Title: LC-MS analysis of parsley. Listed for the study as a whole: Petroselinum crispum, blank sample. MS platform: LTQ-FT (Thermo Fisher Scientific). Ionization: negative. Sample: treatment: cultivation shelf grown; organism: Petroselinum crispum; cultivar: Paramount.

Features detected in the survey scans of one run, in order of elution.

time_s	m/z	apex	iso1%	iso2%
1747	433.1350	7.7e4	20	-
1747	381.0493	5.3e4	15	-
1747	724.2299	4.4e4	32	-
1747	600.2150	2.5e4	-	-
1747	640.0933	2.3e4	-	-
1747	789.2994	1.1e4	-	-
1747	964.8404	1.0e4	-	-
1747	340.0967	1.0e4	-	-
1747	585.2043	9.7e3	-	-
1747	438.0077	7.5e3	-	-
1747	563.8377	6.6e3	-	-
1750	353.1457	3.8e4	13	-
1750	549.1456	2.3e4	-	-
1750	763.2516	2.2e4	-	-
1750	629.2644	9.9e3	-	-
1750	562.1783	7.7e3	-	-
1750	430.1343	7.5e3	-	-
1750	306.1188	7.4e3	-	-
1754	614.2921	7.0e4	38	-
1754	496.1304	3.7e4	-	-
1754	416.1408	3.4e4	-	-
1754	657.2611	3.1e4	35	-
1754	475.1417	1.4e4	-	-
1754	482.1866	7.8e3	-	-
1754	291.1087	6.2e3	-	-
1757	469.1559	6.2e4	20	-
1757	320.1977	6.0e4	-	-
1757	391.1236	2.3e4	-	-
1757	409.0430	2.2e4	-	-
1761	351.1294	5.1e4	15	-
1761	345.1181	1.2e4	-	-
1761	511.1721	6.1e3	-	-
1767	513.0916	6.9e4	16	-
1767	366.0826	2.2e4	-	-
1767	421.0795	1.7e4	-	-
1767	395.1558	1.1e4	-	-
1767	512.1989	1.1e4	-	-
1767	493.1577	9.7e3	-	-
1767	426.1616	9.4e3	-	-
1767	321.1186	9.3e3	-	-
1772	409.1711	9.4e4	19	-
1772	476.1405	3.4e4	-	-
1772	381.1764	2.6e4	-	-
1772	495.2065	1.6e4	-	-
1772	547.1295	8.3e3	-	-
1772	531.1954	8.2e3	-	-
1776	537.0970	3.4e4	-	-
1776	582.2773	2.2e4	-	-
1781	967.4274	8.0e3	-	-
1786	560.1612	2.8e4	-	-
1786	741.2440	2.4e4	-	-
1786	433.1231	1.3e4	-	-
1786	506.0951	1.1e4	-	-
1791	309.1188	3.5e4	-	-
1791	541.2143	3.3e4	-	-
1791	783.2586	1.3e4	-	-
1795	498.2185	5.5e4	-	-
1795	281.0988	3.4e4	-	-
1795	264.1087	2.5e4	-	-
1795	528.2294	1.8e4	-	-
1799	727.1926	6.5e4	32	10
1799	421.0438	1.6e4	-	-
1799	483.1374	1.3e4	-	-
1799	439.1452	1.1e4	-	-
1799	347.1464	1.1e4	-	-
1803	425.1299	3.0e4	-	-
1803	381.1396	9.5e3	-	-
1803	647.2204	6.4e3	-	-
1808	863.2432	9.2e4	43	-
1808	711.2332	8.8e4	23	-
1808	494.1148	7.7e4	17	-
1808	513.0916	5.5e4	-	-
1808	375.1656	5.4e4	-	-
1808	480.0749	3.8e4	-	-
1808	565.1405	2.9e4	-	-
1808	467.0959	2.2e4	-	-
1808	341.0914	1.1e4	-	-
1808	469.0936	9.4e3	-	-
1808	614.7444	7.4e3	-	-
1808	693.2542	6.2e3	-	-
1813	279.1083	1.0e5	11	-
1813	453.1621	1.5e4	-	-
1813	507.2064	1.3e4	-	-
1813	559.2205	1.0e4	-	-
1813	261.1346	8.2e3	-	-
1817	314.0705	1.0e4	-	-
1822	395.1920	5.8e4	15	-
1822	521.1533	1.7e4	40	-
1822	515.1044	1.5e4	-	-
1822	507.1357	1.4e4	-	-
1822	293.1242	9.6e3	-	-
1827	517.1551	4.5e4	-	-
1827	519.1347	1.7e4	-	-
1832	513.1829	6.8e4	23	-
1832	511.0756	3.1e4	-	-
1832	377.1449	2.9e4	-	-
1832	523.2022	2.7e4	-	-
1832	574.1698	1.2e4	-	-
1832	601.2130	9.6e3	-	-
1836	392.0830	4.8e4	15	-
